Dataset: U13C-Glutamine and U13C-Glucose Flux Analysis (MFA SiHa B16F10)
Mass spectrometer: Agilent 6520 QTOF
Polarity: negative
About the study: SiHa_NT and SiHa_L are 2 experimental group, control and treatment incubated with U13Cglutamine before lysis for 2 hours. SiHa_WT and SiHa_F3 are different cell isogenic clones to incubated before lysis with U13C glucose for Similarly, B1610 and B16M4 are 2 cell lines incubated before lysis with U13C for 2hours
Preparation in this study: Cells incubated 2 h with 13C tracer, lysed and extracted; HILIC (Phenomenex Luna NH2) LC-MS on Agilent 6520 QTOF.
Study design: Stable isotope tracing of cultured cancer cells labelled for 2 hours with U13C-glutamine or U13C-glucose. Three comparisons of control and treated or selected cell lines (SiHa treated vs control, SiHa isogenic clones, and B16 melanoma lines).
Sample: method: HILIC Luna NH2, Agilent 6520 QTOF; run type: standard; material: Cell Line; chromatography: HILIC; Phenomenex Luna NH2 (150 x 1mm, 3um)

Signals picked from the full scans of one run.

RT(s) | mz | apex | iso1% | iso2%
943 | 416.269 | 2.9e3 | - | -
943 | 417.217 | 2.4e3 | - | -
944 | 234.926 | 3.8e3 | - | -
945 | 312.991 | 2.4e3 | - | -
947 | 315.186 | 2.5e3 | - | -
949 | 247.046 | 2.8e3 | - | -
949 | 208.074 | 2.6e3 | - | -
949 | 177.040 | 2.5e3 | - | -
950 | 432.263 | 3.2e3 | - | -
951 | 258.925 | 3.0e3 | - | -
951 | 293.895 | 2.7e3 | - | -
953 | 275.110 | 3.1e3 | - | -
954 | 352.862 | 3.2e3 | - | -
954 | 294.894 | 2.4e3 | - | -
955 | 396.869 | 4.1e3 | - | -
956 | 232.928 | 2.0e4 | - | -
956 | 253.026 | 3.3e3 | - | -
956 | 156.949 | 3.1e3 | - | -
956 | 474.846 | 2.7e3 | 42 | -
957 | 310.906 | 5.8e3 | - | -
958 | 285.052 | 2.7e3 | 27 | -
959 | 263.009 | 1.7e4 | 17 | -
959 | 174.959 | 5.0e3 | - | -
959 | 436.974 | 3.5e3 | - | -
959 | 174.062 | 3.1e3 | - | -
960 | 265.152 | 3.7e3 | - | -
960 | 370.872 | 3.6e3 | - | -
962 | 292.895 | 1.2e4 | - | -
962 | 271.102 | 3.5e3 | - | -
963 | 192.073 | 2.5e3 | - | -
964 | 194.909 | 3.4e3 | - | -
964 | 177.043 | 3.0e3 | - | -
964 | 196.998 | 2.6e3 | - | -
967 | 474.844 | 2.5e3 | - | -
968 | 193.058 | 2.5e3 | - | -
971 | 572.082 | 2.4e3 | - | -
974 | 117.022 | 1.4e4 | - | -
977 | 71.017 | 4.6e3 | - | -
978 | 542.071 | 5.8e3 | - | -
979 | 133.017 | 1.0e5 | 5 | -
979 | 115.006 | 2.4e4 | - | -
984 | 787.159 | 2.4e3 | - | -
985 | 806.130 | 9.2e3 | 33 | -
986 | 528.056 | 5.0e3 | - | -
987 | 784.151 | 1.3e5 | 32 | 8
987 | 391.574 | 2.8e4 | 35 | -
987 | 134.048 | 3.1e3 | - | -
987 | 193.057 | 2.7e3 | - | -
988 | 314.969 | 6.6e3 | - | -
988 | 255.090 | 4.8e3 | 26 | -
988 | 235.993 | 4.2e3 | - | -
989 | 236.990 | 1.5e4 | 13 | -
989 | 392.579 | 2.6e3 | 36 | -
990 | 229.014 | 2.8e4 | 7 | -
990 | 138.982 | 4.0e3 | - | -
991 | 384.969 | 1.1e4 | 17 | -
992 | 664.119 | 9.9e4 | 25 | 7
992 | 270.970 | 7.8e3 | - | -
992 | 686.100 | 6.1e3 | 31 | -
992 | 529.064 | 4.0e3 | 23 | -
993 | 306.992 | 1.0e4 | 13 | 9
993 | 459.032 | 2.8e3 | - | -
993 | 310.993 | 2.7e3 | - | -
994 | 331.558 | 1.2e4 | 30 | -
994 | 207.017 | 6.2e3 | - | -
994 | 174.951 | 6.0e3 | - | -
995 | 388.972 | 2.6e3 | 26 | -
996 | 96.972 | 8.6e3 | - | -
996 | 326.981 | 4.1e3 | - | -
996 | 455.099 | 2.7e3 | - | -
997 | 289.036 | 4.3e4 | 9 | 6
997 | 326.984 | 3.7e3 | - | -
998 | 252.917 | 7.7e3 | - | -
998 | 387.001 | 3.6e3 | - | -
998 | 519.054 | 3.5e3 | 18 | -
998 | 549.064 | 2.7e3 | 22 | -
999 | 259.025 | 5.2e4 | 8 | 3
999 | 337.003 | 7.4e3 | - | -
999 | 367.012 | 5.9e3 | 18 | -
999 | 199.003 | 3.1e3 | - | -
999 | 348.914 | 2.5e3 | - | -
1000 | 356.993 | 4.6e3 | - | -
1002 | 288.953 | 1.1e4 | 18 | -
1003 | 366.931 | 4.9e3 | 24 | 16
1004 | 287.957 | 3.0e3 | - | -
1004 | 444.968 | 2.4e3 | - | -
1004 | 330.996 | 2.4e3 | - | -
1008 | 414.980 | 4.5e3 | 24 | -
1009 | 156.947 | 2.5e3 | - | -
1009 | 340.935 | 2.4e3 | - | -
1011 | 346.059 | 9.3e3 | 17 | -
1012 | 88.991 | 3.1e3 | - | -
1013 | 401.081 | 3.3e3 | 32 | -
1014 | 263.009 | 1.9e4 | - | -
1014 | 390.835 | 2.9e3 | 25 | 68
1014 | 165.023 | 2.8e3 | - | -
1015 | 474.843 | 3.4e3 | - | -
1015 | 265.151 | 3.0e3 | - | -
1015 | 121.032 | 2.8e3 | - | -
1016 | 428.942 | 2.4e3 | - | -
1020 | 356.965 | 2.5e3 | - | -
1021 | 234.876 | 9.7e3 | 9 | 71
1021 | 112.941 | 4.9e3 | - | -
1021 | 160.896 | 3.9e3 | - | -
1021 | 156.899 | 3.5e3 | - | -
1021 | 317.852 | 3.4e3 | - | -
1021 | 314.856 | 2.6e3 | - | -
1021 | 161.897 | 2.5e3 | - | -
1022 | 238.873 | 1.2e4 | - | -
1022 | 318.853 | 6.8e3 | 12 | 46
1022 | 312.856 | 4.0e3 | - | -
1022 | 159.897 | 3.7e3 | - | -
1022 | 156.897 | 3.1e3 | - | -
1023 | 162.897 | 5.8e3 | - | -
1023 | 312.861 | 3.7e3 | - | -
1024 | 240.874 | 1.8e4 | 8 | 43
1024 | 237.874 | 1.1e4 | - | -
1024 | 239.874 | 7.6e3 | - | -
1024 | 316.852 | 4.7e3 | - | -
1024 | 174.063 | 3.6e3 | - | -
1024 | 192.073 | 2.6e3 | - | -
1025 | 378.817 | 2.8e3 | - | -
1025 | 353.961 | 2.6e3 | - | -
1026 | 315.852 | 4.0e3 | - | -
1028 | 293.899 | 2.6e3 | - | -
1030 | 253.025 | 3.2e3 | - | -
1033 | 275.110 | 2.5e3 | - | -
1034 | 285.102 | 2.9e3 | - | -
1035 | 172.961 | 6.0e4 | - | -
1035 | 155.950 | 4.2e3 | - | -
1036 | 234.921 | 3.8e3 | - | -
1037 | 286.916 | 3.7e3 | 25 | -
1040 | 238.875 | 3.1e3 | - | -
1042 | 293.895 | 3.8e3 | - | -
1042 | 265.152 | 2.8e3 | - | -
1042 | 312.990 | 2.5e3 | - | -
1043 | 136.941 | 9.4e3 | - | -
1043 | 176.049 | 4.3e3 | - | -
1045 | 263.011 | 2.1e4 | - | -
1045 | 174.958 | 9.2e3 | - | -
1046 | 207.075 | 1.3e4 | - | -
1046 | 208.941 | 2.6e3 | - | -
1047 | 312.899 | 4.2e3 | 18 | -
1048 | 232.928 | 2.1e4 | - | -
1049 | 234.922 | 6.3e3 | - | -
1049 | 432.267 | 2.8e3 | - | -
1049 | 372.867 | 2.5e3 | - | -
1051 | 156.949 | 3.8e3 | - | -
1052 | 264.011 | 3.5e3 | - | -
1053 | 196.998 | 2.6e3 | - | -
1055 | 412.826 | 2.6e3 | 40 | -
1058 | 196.909 | 2.7e3 | - | -
1059 | 194.910 | 1.9e4 | - | -
1059 | 195.038 | 3.9e3 | - | -
1060 | 195.909 | 3.1e3 | - | -
1061 | 176.900 | 3.1e3 | - | -
1063 | 272.888 | 4.9e3 | - | -
1063 | 514.950 | 2.4e3 | - | -
1065 | 362.055 | 1.1e5 | 13 | 3
1065 | 440.031 | 1.3e4 | 20 | -
1065 | 384.036 | 5.3e3 | 21 | -
1065 | 518.008 | 4.6e3 | 28 | 16
1065 | 174.062 | 3.4e3 | - | -
1066 | 263.009 | 2.3e4 | - | -
1068 | 338.901 | 3.4e3 | - | -
1068 | 208.941 | 2.9e3 | - | -
1069 | 395.873 | 2.9e3 | - | -
1070 | 436.973 | 5.2e3 | - | -
1075 | 265.008 | 2.5e3 | - | -
1076 | 176.049 | 4.3e3 | - | -
1080 | 155.951 | 5.0e3 | - | -
1082 | 416.272 | 2.9e3 | 32 | -
1082 | 311.906 | 2.4e3 | - | -
1083 | 285.052 | 2.8e3 | - | -
1084 | 285.100 | 2.5e3 | - | -
1085 | 208.938 | 2.7e3 | - | -
1086 | 292.896 | 2.0e4 | - | -
1088 | 370.873 | 6.6e3 | 33 | -
1088 | 156.949 | 4.0e3 | - | -
1089 | 352.863 | 5.3e3 | - | -
1090 | 430.839 | 3.2e3 | - | -
1091 | 534.812 | 4.0e3 | 39 | 37
1091 | 414.877 | 3.7e3 | - | -
1091 | 274.885 | 3.6e3 | - | -
1091 | 412.829 | 3.5e3 | - | -
1091 | 208.941 | 2.7e3 | - | -
1092 | 474.846 | 8.4e3 | 37 | 31
1092 | 395.873 | 3.6e3 | - | -
1092 | 456.834 | 3.3e3 | 31 | -
1093 | 396.869 | 1.3e4 | 30 | 24
1096 | 316.977 | 5.7e3 | - | -
1097 | 275.021 | 5.5e4 | 8 | 3
1097 | 297.005 | 4.0e3 | - | -
1097 | 177.043 | 2.7e3 | - | -
1098 | 360.983 | 2.4e3 | - | -
1100 | 297.001 | 4.2e3 | - | -
1101 | 502.931 | 2.7e3 | 36 | -
1103 | 294.000 | 6.2e3 | - | -
1104 | 275.106 | 3.3e3 | - | -
1105 | 117.023 | 8.7e3 | - | -
